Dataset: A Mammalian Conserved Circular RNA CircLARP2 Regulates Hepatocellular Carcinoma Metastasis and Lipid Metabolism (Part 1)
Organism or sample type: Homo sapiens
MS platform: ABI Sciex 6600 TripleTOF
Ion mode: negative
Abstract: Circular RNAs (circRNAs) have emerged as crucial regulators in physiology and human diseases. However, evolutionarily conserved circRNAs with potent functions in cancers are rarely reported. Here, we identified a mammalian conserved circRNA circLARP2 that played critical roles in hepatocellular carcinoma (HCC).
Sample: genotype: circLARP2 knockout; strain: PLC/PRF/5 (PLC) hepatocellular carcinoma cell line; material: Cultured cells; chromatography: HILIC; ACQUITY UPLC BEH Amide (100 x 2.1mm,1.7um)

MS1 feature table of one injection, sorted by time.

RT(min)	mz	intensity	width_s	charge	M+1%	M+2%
1.50	724.3086	1.1e5	8	-	-	-
1.50	609.3067	1.1e5	7	-	-	-
1.50	284.0211	9.6e4	36	-	-	-
1.53	450.2643	1.0e6	9	1	24	-
1.53	528.3100	3.3e5	9	1	32	-
1.53	478.2599	2.0e5	8	-	-	-
1.53	496.3064	1.6e5	8	-	-	-
1.53	656.3210	1.2e5	9	-	-	-
1.53	665.2943	9.2e4	12	-	-	-
1.54	597.3066	1.2e6	10	1	34	7
1.54	339.2011	5.6e5	10	1	22	-
1.54	539.2504	1.7e5	8	-	-	-
1.54	381.3137	1.5e5	8	-	-	-
1.54	529.2216	1.3e5	9	-	-	-
1.54	226.8016	1.2e5	69	-	-	-
1.56	614.3482	9.2e5	9	1	33	-
1.56	568.2680	5.7e5	9	1	26	-
1.56	518.2518	1.5e5	10	-	-	-
1.56	303.2338	1.3e5	9	-	-	-
1.56	698.2260	1.2e5	7	-	-	-
1.56	483.2748	1.1e5	8	-	-	-
1.56	238.0152	1.1e5	49	-	-	-
1.56	523.2890	9.3e4	16	-	-	-
1.58	564.3327	1.2e6	10	1	30	5
1.58	528.2748	8.5e5	9	1	30	-
1.58	504.3116	3.2e5	10	1	30	-
1.58	636.2564	2.1e5	6	-	-	-
1.58	343.2072	1.1e5	6	-	-	-
1.58	630.2382	1.1e5	10	-	-	-
1.58	558.2384	1.0e5	10	-	-	-
1.60	526.3172	2.9e5	9	1	27	-
1.60	554.3271	2.0e5	7	-	-	-
1.60	456.2425	1.4e5	6	-	-	-
1.60	596.2626	1.2e5	6	-	-	-
1.60	466.2957	1.2e5	6	-	-	-
1.60	632.3202	1.1e5	7	-	-	-
1.62	526.2956	8.2e5	10	1	31	-
1.62	250.1456	2.7e5	7	-	-	-
1.62	408.2535	2.1e5	7	-	-	-
1.63	509.2902	5.5e5	10	1	25	-
1.63	522.2856	3.5e5	13	-	-	-
1.63	407.3296	1.0e5	6	-	-	-
1.65	554.2907	2.1e5	9	1	35	-
1.65	594.2833	1.3e5	11	-	-	-
1.65	436.8792	1.1e5	52	-	-	-
1.67	476.2802	4.1e5	10	1	27	-
1.67	544.2677	1.4e5	14	-	-	-
1.68	552.3329	5.4e5	10	1	29	-
1.70	623.3226	3.1e5	14	1	36	-
1.70	510.3220	2.8e5	11	1	29	-
1.70	249.1503	2.6e5	8	-	-	-
1.70	284.2242	2.0e5	7	-	-	-
1.70	492.3117	1.4e5	10	1	33	-
1.70	450.3008	1.3e5	12	1	36	-
1.72	530.3267	1.4e5	15	-	-	-
1.74	590.3485	5.3e5	14	1	35	9
1.74	321.2117	1.9e5	7	-	-	-
1.74	644.8536	9.7e4	28	-	-	-
1.74	582.8826	9.5e4	19	-	-	-
1.76	362.9421	9.6e4	42	-	-	-
1.78	473.2845	5.9e5	10	1	32	-
1.78	278.9159	1.2e5	26	-	-	-
1.79	808.4585	2.0e5	11	1	48	-
1.79	464.2802	1.7e5	9	-	-	-
1.81	539.2503	5.5e5	9	1	32	-
1.81	529.2216	3.0e5	8	1	34	34
1.81	519.2533	1.2e5	6	-	-	-
1.83	422.2690	2.6e5	11	-	-	-
1.83	552.3115	2.1e5	8	-	-	-
1.83	493.2449	1.8e5	9	1	44	-
1.83	834.4735	1.5e5	10	-	-	-
1.85	347.1728	7.1e5	7	1	21	-
1.85	301.1670	3.1e5	6	-	-	-
1.85	568.3274	3.1e5	9	1	36	-
1.85	391.1371	2.4e5	7	-	-	-
1.85	436.0610	2.0e5	7	-	-	-
1.85	812.2834	1.7e5	10	-	-	-
1.85	347.2273	1.4e5	9	-	-	-
1.85	337.1439	1.2e5	9	-	-	-
1.85	880.2712	9.9e4	4	-	-	-
1.85	238.8921	9.8e4	5	-	-	-
1.87	255.2336	8.0e5	10	1	23	-
1.87	529.2824	6.1e5	10	1	38	13
1.87	738.2786	3.8e5	9	1	35	-
1.87	417.1364	3.6e5	7	-	-	-
1.87	744.2954	3.6e5	6	1	28	-
1.87	670.2909	3.4e5	9	1	40	-
1.87	806.2667	2.6e5	9	1	42	-
1.87	444.3344	2.1e5	9	-	-	-
1.87	1035.6682	2.0e5	5	-	-	-
1.87	557.3229	1.6e5	13	-	-	-
1.87	598.2914	1.4e5	5	-	-	-
1.87	656.2525	1.3e5	4	-	-	-
1.87	628.1991	9.4e4	6	-	-	-
1.87	540.1064	9.3e4	6	-	-	-
1.88	676.3079	6.3e5	9	1	38	-
1.88	383.3292	4.8e5	9	-	-	-
1.88	530.3053	2.7e5	7	-	-	-
1.88	446.0900	2.5e5	7	-	-	-
1.88	616.3636	1.8e5	9	-	-	-
1.88	874.2535	1.8e5	10	-	-	-
1.88	452.3167	1.4e5	10	-	-	-
1.90	503.2990	1.6e5	15	-	-	-
1.90	532.3002	1.4e5	10	-	-	-
1.92	416.2818	2.8e5	7	-	-	-
1.92	1061.6819	2.6e5	9	1	52	-
1.92	1129.6691	1.6e5	9	1	63	-
1.92	395.2484	1.5e5	6	-	-	-
1.92	534.3219	1.4e5	6	-	-	-
1.92	734.2651	1.3e5	9	-	-	-
1.92	570.2831	9.5e4	14	-	-	-
1.94	594.3432	6.0e5	10	1	36	-
1.94	351.0136	1.0e5	54	-	-	-
1.96	281.2494	9.1e5	13	1	23	-
1.96	696.3067	5.2e5	9	1	39	-
1.96	764.2943	4.3e5	10	-	-	-
1.96	1087.6982	3.0e5	8	1	69	-
1.96	556.3204	3.0e5	10	-	-	-
1.96	528.3112	2.1e5	10	-	-	-
1.96	470.3501	2.0e5	11	-	-	-
1.96	968.2554	1.7e5	11	-	-	-
1.96	588.2552	1.2e5	9	-	-	-
1.96	916.2394	1.1e5	7	-	-	-
1.96	973.6285	1.0e5	6	-	-	-
1.96	582.2382	9.5e4	9	-	-	-
1.97	702.3236	9.1e5	11	1	34	-
1.97	502.2956	5.9e5	15	-	-	-
1.97	832.2818	3.7e5	11	1	39	-
1.97	1155.6853	2.4e5	6	1	74	-
1.97	480.2755	2.0e5	7	-	-	-
1.97	231.9320	1.9e5	35	-	-	-
1.97	624.3065	1.7e5	8	-	-	-
1.97	692.2945	1.5e5	8	-	-	-
1.97	618.3146	1.2e5	12	-	-	-
1.97	650.2263	1.0e5	6	-	-	-
1.97	848.2533	1.0e5	7	-	-	-
1.99	520.2674	3.4e5	9	-	-	-
1.99	900.2695	2.1e5	9	1	45	-
1.99	838.2986	2.1e5	10	-	-	-
1.99	583.3382	1.3e5	8	-	-	-
1.99	786.2817	1.2e5	7	-	-	-
1.99	360.7159	1.2e5	16	-	-	-
1.99	680.3290	1.1e5	9	-	-	-
1.99	566.5940	9.9e4	5	-	-	-
2.01	770.3111	4.5e5	10	1	25	-
2.01	478.3324	2.8e5	14	-	-	-
2.01	765.2973	1.6e5	8	-	-	-
2.01	558.3171	1.2e5	9	-	-	-
2.01	906.2860	1.1e5	11	-	-	-
2.01	712.2782	1.1e5	6	-	-	-
2.01	642.3801	1.0e5	5	-	-	-
2.03	409.3448	1.1e6	9	1	27	-
2.03	390.2697	5.4e5	9	1	24	-
2.03	418.3102	1.2e5	11	-	-	-
2.05	494.3271	1.5e5	15	-	-	-
2.05	667.3099	1.5e5	10	-	-	-
2.05	477.3326	1.4e5	9	-	-	-
2.05	744.2292	1.3e5	15	-	-	-
2.06	546.2834	1.1e6	10	1	29	-
2.06	506.2914	1.1e6	9	1	29	6
2.06	614.2712	3.9e5	9	1	32	-
2.06	554.3482	3.6e5	16	1	31	-
2.06	608.2540	3.2e5	11	1	29	-
2.06	676.2417	2.6e5	14	1	25	-
2.06	682.2593	2.0e5	9	-	-	-
2.06	574.2785	1.9e5	6	-	-	-
2.06	536.2543	1.6e5	8	-	-	-
2.06	578.2207	1.1e5	8	-	-	-
2.08	623.3817	1.4e5	8	-	-	-
2.08	750.2462	1.1e5	11	-	-	-
2.10	407.2582	9.9e5	14	1	22	-
2.10	664.4220	2.4e5	10	1	43	-
2.10	630.2374	1.2e5	6	-	-	-
2.10	812.2163	1.0e5	7	-	-	-
2.12	464.3164	1.2e6	9	1	27	-
2.12	592.3255	2.5e5	10	-	-	-
2.12	527.3438	1.5e5	5	-	-	-
2.12	660.3136	1.3e5	10	1	45	-
2.12	475.2461	1.2e5	13	-	-	-
2.12	416.2849	1.2e5	13	-	-	-
2.13	592.3643	2.5e5	15	1	36	-
2.13	554.3265	1.4e5	12	1	36	-
2.19	371.2386	2.5e5	9	1	24	-
2.19	511.3059	9.5e4	10	-	-	-
2.21	550.3535	8.5e5	9	1	34	-
2.21	466.3323	6.6e5	10	1	23	-
2.21	618.3410	1.2e5	6	-	-	-
2.21	662.3287	1.2e5	6	-	-	-
2.21	293.1771	1.2e5	10	-	-	-
2.21	339.2011	1.2e5	14	-	-	-
2.22	655.4243	4.2e5	10	1	51	-
2.22	314.2267	4.1e5	8	1	21	27
2.22	490.3320	3.8e5	9	1	26	-
2.22	433.2739	1.7e5	10	1	29	-
2.22	294.8863	1.7e5	58	-	-	-
2.22	311.1698	1.6e5	10	-	-	-
2.22	477.2619	1.5e5	12	-	-	-
2.22	356.2820	1.1e5	15	-	-	-
2.22	691.4012	1.0e5	10	-	-	-
2.22	311.2027	1.0e5	10	-	-	-
2.22	368.2820	9.8e4	11	-	-	-
2.22	483.2528	9.6e4	6	-	-	-
2.24	572.2606	6.8e5	8	1	27	-
2.24	265.1488	5.5e5	10	1	12	-
2.24	415.2650	5.4e5	8	1	31	-
2.24	324.2556	4.8e5	5	1	24	-
2.24	634.2314	4.6e5	8	1	29	-
2.24	418.2974	2.8e5	8	-	-	-
2.24	325.1855	1.7e5	12	1	34	-
2.24	536.2099	1.4e5	8	-	-	-
2.24	690.4378	1.2e5	11	-	-	-
2.24	552.2549	1.1e5	6	-	-	-
2.24	286.9707	1.0e5	7	-	-	-
2.24	236.1060	1.0e5	9	-	-	-
2.24	221.1551	9.2e4	6	-	-	-
2.24	581.2082	9.2e4	7	1	61	-
2.26	566.2433	5.9e5	8	1	28	-
2.26	640.2485	4.6e5	8	1	32	-
2.26	702.2191	3.5e5	7	1	27	-
2.26	494.2441	3.5e5	7	1	25	22
2.26	770.2068	2.7e5	8	-	-	-
2.26	708.2361	2.5e5	8	-	-	-
2.26	588.2261	1.8e5	8	-	-	-
2.26	656.2153	1.8e5	7	-	-	-
2.26	520.2377	1.6e5	7	-	-	-
2.26	526.2551	1.3e5	6	-	-	-
2.26	718.1870	1.2e5	7	-	-	-
2.26	650.1985	1.1e5	8	-	-	-
2.26	895.5598	1.1e5	4	-	-	-
2.26	618.2534	1.1e5	8	-	-	-
2.26	776.2235	1.0e5	8	-	-	-
2.28	435.2897	4.1e5	13	-	-	-
2.28	300.9032	1.9e5	54	-	-	-
2.28	562.2307	9.7e4	10	-	-	-
2.28	521.2633	9.6e4	10	-	-	-
2.29	552.3693	9.6e5	10	1	34	9
2.29	492.3478	3.7e5	10	1	35	-
2.29	620.3571	1.3e5	9	-	-	-
2.31	580.3642	2.3e5	11	-	-	-
2.31	537.3696	1.3e5	9	-	-	-
2.33	466.2960	1.2e5	11	-	-	-
2.35	530.2886	4.7e5	10	1	25	-
2.35	598.2765	1.7e5	9	1	28	-
2.35	312.2557	1.6e5	7	1	23	-
2.35	660.2471	1.3e5	10	-	-	-
2.37	438.3016	1.5e5	7	1	31	-
2.37	592.2595	1.3e5	7	1	26	-
2.38	538.3537	9.6e4	18	-	-	-
2.40	694.4333	2.0e5	12	1	36	-
2.44	464.3176	1.0e5	10	-	-	-
2.47	358.2438	6.4e5	10	1	22	4
2.47	426.2315	1.7e5	10	1	23	-
2.47	349.2434	1.4e5	11	1	29	-
2.47	280.2658	9.7e4	10	-	-	-
2.56	459.0888	1.9e5	10	1	30	30
2.56	497.3983	1.2e5	9	1	32	-
2.60	453.2425	8.1e5	11	1	25	-
2.60	515.2129	2.4e5	11	1	29	-
2.60	443.2135	1.5e5	10	1	23	31
2.60	589.2180	1.4e5	11	1	23	-
2.62	351.2668	6.5e5	10	1	22	-
2.62	521.2300	2.6e5	9	1	25	-
2.62	583.2009	1.9e5	11	1	26	-
2.62	339.2666	1.8e5	11	-	-	-
2.62	307.2767	1.7e5	9	-	-	-
2.62	657.2059	9.4e4	10	-	-	-
2.63	328.2329	4.3e5	11	1	20	-
2.63	735.4446	3.1e5	12	1	48	14
2.63	384.2593	1.3e5	10	-	-	-
2.63	651.1887	1.2e5	11	-	-	-
2.65	396.2204	3.3e5	12	1	26	-
2.65	388.3086	1.3e5	9	-	-	-
2.65	458.1924	1.1e5	15	1	31	-
2.67	772.3269	1.2e5	9	-	-	-
2.67	698.3229	9.8e4	7	-	-	-
2.69	508.3427	9.9e5	9	1	25	6
2.69	636.3521	3.7e5	10	1	35	-
2.69	704.3400	2.0e5	10	1	31	-
2.69	521.3349	9.8e4	9	1	38	-
2.71	558.3349	1.1e5	9	-	-	-
2.71	592.2728	1.0e5	9	-	-	-
2.71	582.2435	1.0e5	10	-	-	-
2.71	447.3496	9.9e4	6	-	-	-
2.72	450.3009	4.8e5	18	1	30	-
2.72	225.8978	2.0e5	18	-	-	-
2.72	370.2977	1.9e5	6	1	23	-
2.72	766.3105	1.1e5	11	1	44	-
2.72	537.3200	1.1e5	6	-	-	-
2.72	563.3188	9.9e4	9	-	-	-
2.74	411.2702	1.1e6	9	1	25	4
2.74	479.2583	3.7e5	9	1	30	-
2.74	377.2835	1.7e5	10	1	23	-
2.74	422.2362	1.2e5	15	-	-	-
2.74	360.2689	1.2e5	7	-	-	-
2.74	541.2289	1.1e5	7	-	-	-
2.76	534.3588	1.9e5	11	1	47	-
2.76	662.3676	1.4e5	8	-	-	-
2.76	356.2821	1.3e5	8	-	-	-
2.76	547.2459	1.3e5	6	-	-	-
2.76	544.8495	1.1e5	9	-	-	-
2.76	280.9393	9.2e4	14	-	-	-
2.78	594.3800	7.8e5	11	1	40	13
2.78	423.2801	4.6e5	8	1	24	-
2.78	395.2218	2.2e5	8	-	-	-
2.78	457.1929	2.2e5	7	-	-	-
2.78	354.2487	1.5e5	16	1	26	-
2.78	463.2907	1.4e5	10	1	41	-
2.78	300.2555	1.4e5	5	-	-	-
2.78	290.2267	1.3e5	6	-	-	-
2.78	480.3477	1.2e5	11	1	24	-
2.78	523.3509	1.1e5	6	-	-	-
2.78	463.2101	1.0e5	5	-	-	-
2.79	327.2344	4.5e5	8	-	-	-
2.79	525.1803	1.2e5	8	-	-	-
2.79	593.1680	1.1e5	7	-	-	-
2.81	368.8909	1.8e5	50	-	-	-
2.85	464.1654	1.3e5	5	-	-	-
2.86	367.2446	1.9e5	8	-	-	-
2.86	538.2702	9.8e4	8	-	-	-
2.88	548.2993	1.0e6	11	1	27	-
2.88	616.2872	3.5e5	10	1	27	-
2.88	684.2744	2.7e5	8	1	28	-
2.88	678.2577	2.2e5	11	1	27	-
2.88	351.0136	2.0e5	27	-	-	-
2.88	425.1486	1.8e5	4	-	-	-
2.88	814.2327	1.5e5	8	-	-	-
2.88	746.2458	1.4e5	12	-	-	-
2.88	752.2626	1.3e5	8	-	-	-
2.88	561.1243	1.2e5	5	-	-	-
2.88	493.1364	1.1e5	6	-	-	-
2.88	441.3140	1.1e5	10	-	-	-
2.88	210.9499	1.0e5	13	-	-	-
2.88	431.1656	9.7e4	4	-	-	-
2.88	546.8554	9.2e4	31	-	-	-
2.90	372.9029	8.8e5	16	1	9	-
2.90	227.2020	7.3e5	5	-	-	-
2.90	256.9559	6.2e5	10	-	-	-
2.90	394.8926	5.3e5	26	1	11	30
2.90	230.9563	4.7e5	21	-	-	-
2.90	357.1610	3.7e5	6	-	-	-
2.90	295.1901	3.6e5	5	-	-	-
2.90	294.9544	3.2e5	15	-	-	-
2.90	401.0793	2.8e5	29	1	24	-
2.90	610.2698	2.6e5	10	-	-	-
2.90	283.2652	2.2e5	12	-	-	-
2.90	204.9569	2.1e5	22	-	-	-
2.90	264.9354	1.9e5	16	-	-	-
2.90	356.9252	1.9e5	15	-	-	-
2.90	712.8416	1.9e5	17	-	-	-
2.90	311.9356	1.8e5	13	-	-	-
2.90	254.9268	1.8e5	17	-	-	-
2.90	316.8981	1.7e5	14	-	-	-
2.90	400.9105	1.6e5	16	-	-	-
2.90	240.9114	1.6e5	13	-	-	-
2.90	316.8884	1.5e5	14	-	-	-
2.90	439.8900	1.5e5	10	-	-	-
2.90	239.9036	1.5e5	11	-	-	-
2.90	592.8390	1.4e5	13	-	-	-
2.90	492.9006	1.2e5	23	-	-	-
2.90	303.9146	1.2e5	12	-	-	-
2.90	398.9134	1.1e5	22	-	-	-
2.90	306.9386	1.1e5	21	-	-	-
2.90	375.1862	1.0e5	8	-	-	-
2.90	343.2616	9.8e4	10	-	-	-
2.90	390.8758	9.6e4	14	-	-	-
2.92	316.2423	7.9e5	8	1	21	32
2.92	514.8949	6.5e5	15	1	14	-
2.92	320.8874	4.6e5	14	-	-	-
2.92	326.9050	4.5e5	16	-	-	-
2.92	311.1698	3.7e5	11	1	23	-
2.92	271.2289	3.2e5	11	1	18	-
2.92	456.8634	2.5e5	24	-	-	-
2.92	254.9180	2.5e5	15	-	-	-
2.92	236.1059	2.3e5	12	-	-	-
2.92	418.3008	2.2e5	8	-	-	-
2.92	530.8684	2.0e5	13	-	-	-
2.92	285.9096	1.8e5	10	-	-	-
2.92	365.8857	1.7e5	12	-	-	-
2.92	371.9024	1.7e5	13	-	-	-
2.92	207.9314	1.6e5	7	-	-	-
2.92	583.2586	1.5e5	8	1	35	-
2.92	363.1782	1.3e5	8	-	-	-
2.92	221.1551	1.3e5	15	-	-	-
2.92	226.9184	1.3e5	13	-	-	-
2.92	660.8279	1.3e5	11	-	-	-
2.92	297.1540	1.3e5	13	-	-	-
2.92	343.9962	1.2e5	12	-	-	-
2.92	433.8733	1.1e5	22	-	-	-
2.92	718.8585	1.0e5	12	-	-	-
2.92	484.8848	9.9e4	17	-	-	-
2.92	534.3220	9.9e4	11	-	-	-
2.92	220.1472	9.8e4	13	-	-	-
2.92	728.8160	9.8e4	14	-	-	-
2.93	265.1488	1.2e6	13	1	12	-
2.93	506.3270	8.0e5	10	1	32	-
2.93	582.8827	4.0e5	14	-	-	-
2.93	325.1855	3.9e5	11	1	20	-
2.93	280.2655	3.6e5	7	1	22	-
2.93	462.8808	2.9e5	18	-	-	-
2.93	339.2013	2.7e5	12	1	26	-
